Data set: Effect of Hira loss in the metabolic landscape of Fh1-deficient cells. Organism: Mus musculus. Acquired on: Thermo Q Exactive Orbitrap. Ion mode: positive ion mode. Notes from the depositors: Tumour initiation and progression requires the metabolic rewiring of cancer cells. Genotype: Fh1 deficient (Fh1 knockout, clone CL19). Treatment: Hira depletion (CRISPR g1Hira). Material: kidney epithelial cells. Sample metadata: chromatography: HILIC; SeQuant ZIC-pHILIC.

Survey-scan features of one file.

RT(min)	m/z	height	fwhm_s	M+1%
8.67	275.103	1.3e6	34	-
8.67	438.178	5.8e5	10	-
8.67	506.205	4.7e5	20	-
8.67	505.221	4.3e5	13	-
8.67	421.200	4.1e5	8	-
8.67	405.172	3.8e5	9	-
8.69	161.092	1.8e6	14	-
8.69	126.102	3.6e5	20	-
8.69	205.143	3.6e5	8	-
8.69	86.096	3.5e5	10	-
8.71	104.107	1.7e6	10	-
8.71	385.153	1.5e6	13	-
8.71	276.191	9.9e5	12	-
8.71	446.065	7.6e5	14	-
8.71	75.063	6.7e5	8	-
8.71	113.071	6.6e5	22	-
8.71	396.168	5.2e5	14	-
8.71	133.061	4.2e5	6	-
8.71	384.157	3.3e5	10	-
8.73	146.165	2.4e6	29	-
8.73	331.152	2.3e6	16	-
8.73	88.076	1.3e6	5	-
8.73	120.061	1.3e6	12	-
8.73	308.114	8.9e5	10	-
8.73	121.062	8.8e5	9	-
8.73	380.173	6.8e5	25	-
8.73	193.095	5.2e5	30	-
8.73	198.124	5.1e5	44	-
8.73	394.188	4.7e5	13	-
8.73	615.260	4.5e5	7	-
8.73	487.279	4.3e5	9	-
8.73	503.279	3.1e5	10	-
8.73	359.181	2.0e5	8	-
8.75	212.109	1.6e6	44	-
8.75	120.069	9.2e5	14	-
8.75	120.071	6.3e5	13	-
8.75	84.044	6.0e5	12	-
8.75	212.075	4.3e5	9	-
8.75	297.159	3.7e5	10	-
8.75	97.076	2.0e5	20	-
